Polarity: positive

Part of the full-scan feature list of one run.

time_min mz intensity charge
15.64 666.684 2.5e1 -
15.64 676.660 2.2e1 -
15.64 100.959 1.7e1 -
15.64 643.586 1.4e1 -
15.64 314.283 5.6e1 -
15.64 384.349 5.4e1 -
15.64 136.027 2.6e1 -
15.64 518.477 1.8e1 -
15.64 137.972 1.1e1 -
15.65 618.596 4.1e1 -
15.65 632.619 3.6e1 -
15.65 580.210 2.1e1 -
15.65 668.627 1.6e1 -
15.65 631.601 1.6e1 -
15.66 566.570 6.3e1 -
15.66 339.353 4.7e1 -
15.66 620.610 4.3e1 -
15.66 648.639 3.5e1 -
15.66 610.616 3.3e1 -
15.66 520.495 3.1e1 -
15.66 589.569 2.4e1 -
15.66 156.997 1.3e1 -
15.67 574.553 3.5e1 -
15.67 660.641 3.3e1 -
15.67 244.888 1.3e1 -
15.68 552.553 5.7e1 -
15.68 538.541 5.6e1 -
15.68 536.519 5.0e1 -
15.68 596.612 4.3e1 -
15.68 540.554 4.2e1 -
15.68 634.636 4.1e1 -
15.68 628.585 2.7e1 -
15.68 663.657 2.3e1 -
15.68 385.354 2.0e1 -
15.68 558.505 1.5e1 -
15.68 927.233 1.5e1 -
15.68 523.258 1.4e1 -
15.68 102.092 1.3e1 -
15.69 182.966 5.3e1 -
15.69 636.643 3.9e1 -
15.69 136.023 3.1e1 -
15.69 496.494 2.7e1 -
15.69 615.576 1.3e1 -
15.69 550.537 5.7e1 -
15.69 578.574 5.5e1 -
15.69 648.653 4.1e1 -
15.69 314.287 3.3e1 -
15.69 141.955 1.7e1 -
15.69 110.023 1.6e1 -
15.70 510.510 3.8e1 -
15.70 245.884 3.1e1 -
15.70 603.575 2.5e1 -
15.70 677.675 1.8e1 -
15.70 535.514 1.6e1 -
15.71 592.590 5.6e1 -
15.71 365.280 3.9e1 -
15.71 145.957 3.9e1 -
15.71 186.986 3.6e1 -
15.71 664.678 3.5e1 -
15.71 690.691 2.5e1 -
15.71 537.526 2.3e1 -
15.71 647.640 1.7e1 -
15.71 101.963 1.3e1 -
15.72 508.278 5.7e1 -
15.72 524.522 5.6e1 1
15.72 616.589 3.8e1 -
15.72 567.574 3.1e1 -
15.72 553.556 3.0e1 -
15.72 658.635 3.0e1 -
15.72 764.444 2.5e1 -
15.72 927.258 1.4e1 -
15.73 564.544 5.3e1 -
15.73 101.973 1.1e1 -
15.74 140.995 5.5e1 -
15.74 578.568 5.2e1 -
15.74 539.552 3.0e1 -
15.74 595.602 2.5e1 -
15.74 507.474 1.5e1 -
15.74 137.967 1.2e1 -
15.75 665.683 2.4e1 -
15.75 649.653 2.3e1 -
15.75 435.255 1.3e1 -
15.75 620.622 4.7e1 -
15.75 574.538 3.9e1 -
15.75 542.569 2.1e1 -
15.75 561.507 1.9e1 -
15.75 601.551 1.6e1 -
15.76 637.650 2.9e1 -
15.76 512.522 2.9e1 -
15.77 554.560 5.5e1 1
15.77 548.521 5.2e1 -
15.77 568.584 5.0e1 -
15.77 471.258 2.7e1 -
15.77 633.619 2.5e1 -
15.77 619.594 2.4e1 -
15.77 559.494 1.8e1 -
15.77 657.612 1.3e1 -
15.78 354.203 6.1e1 -
15.78 662.653 3.9e1 -
15.78 630.598 3.6e1 1
15.78 526.543 2.8e1 -
15.78 586.542 2.6e1 -
15.78 584.599 2.3e1 -
15.78 570.594 2.2e1 -
15.78 599.519 1.9e1 -
15.78 171.151 1.1e1 -
15.79 620.611 5.3e1 1
15.79 534.499 3.9e1 -
15.79 529.255 3.5e1 -
15.79 569.579 3.1e1 -
15.79 493.249 1.7e1 -
15.80 243.889 6.3e1 -
15.80 538.543 5.7e1 -
15.80 604.588 4.7e1 -
15.80 646.624 4.6e1 -
15.80 602.572 4.4e1 -
15.80 223.991 4.4e1 -
15.80 650.664 4.2e1 -
15.80 690.682 2.5e1 -
15.80 689.667 1.3e1 -
15.80 141.000 4.1e1 -
15.80 650.674 3.8e1 -
15.80 520.490 2.5e1 -
15.80 507.460 1.4e1 -
15.81 554.572 4.9e1 -
15.81 582.605 4.8e1 -
15.81 588.553 4.4e1 -
15.81 593.583 3.2e1 -
15.81 662.666 3.2e1 -
15.81 186.982 3.0e1 -
15.81 546.494 2.9e1 -
15.81 498.506 2.8e1 -
15.81 663.664 2.3e1 -
15.81 575.542 2.1e1 -
15.81 687.669 1.9e1 -
15.81 617.575 1.6e1 -
15.81 718.732 1.6e1 -
15.82 567.584 2.8e1 -
15.82 674.669 2.7e1 -
15.82 284.913 2.6e1 -
15.82 286.905 1.6e1 -
15.82 482.478 1.6e1 -
15.82 685.639 1.2e1 -
15.82 250.182 1.2e1 -
15.83 581.595 3.5e1 -
15.83 115.970 2.3e1 -
15.83 156.997 1.3e1 -
15.84 632.614 4.9e1 -
15.84 508.491 2.8e1 -
15.84 314.283 2.5e1 -
15.84 505.254 2.0e1 -
15.84 688.681 2.0e1 -
15.84 142.989 2.0e1 -
15.84 730.723 1.5e1 -
15.84 514.528 1.2e1 -
15.85 619.616 2.6e1 -
15.85 649.652 2.5e1 -
15.85 612.648 1.9e1 -
15.85 509.289 1.5e1 -
15.85 530.487 1.1e1 -
15.86 550.538 6.1e1 -
15.86 622.626 5.1e1 -
15.86 182.197 2.0e1 -
15.86 626.644 1.9e1 -
15.86 606.603 5.8e1 -
15.86 609.614 3.0e1 -
15.86 678.698 2.8e1 -
15.86 633.619 2.1e1 -
15.86 114.015 1.6e1 -
15.86 456.462 1.2e1 -
15.86 841.519 1.2e1 -
15.86 100.961 1.1e1 -
15.87 604.579 5.8e1 -
15.87 618.608 4.8e1 -
15.87 660.644 4.3e1 -
15.87 579.571 3.5e1 -
15.87 658.624 3.5e1 -
15.87 223.996 2.7e1 -
15.87 115.968 2.2e1 -
15.88 538.537 5.1e1 -
15.88 628.571 3.3e1 -
15.88 526.542 3.2e1 -
15.88 676.671 2.7e1 -
15.88 586.543 2.7e1 -
15.88 506.467 2.3e1 -
15.88 603.555 2.2e1 -
15.88 492.447 1.8e1 -
15.88 112.089 1.8e1 -
15.88 691.701 1.7e1 -
15.88 531.272 1.3e1 -
15.89 590.570 5.6e1 -
15.89 582.597 5.5e1 1
15.89 568.577 5.4e1 -
15.89 540.555 4.3e1 -
15.89 508.284 3.6e1 -
15.89 284.919 2.3e1 -
15.89 532.499 2.0e1 -
15.89 521.508 1.3e1 -
15.89 597.508 1.2e1 -
15.90 576.558 5.4e1 -
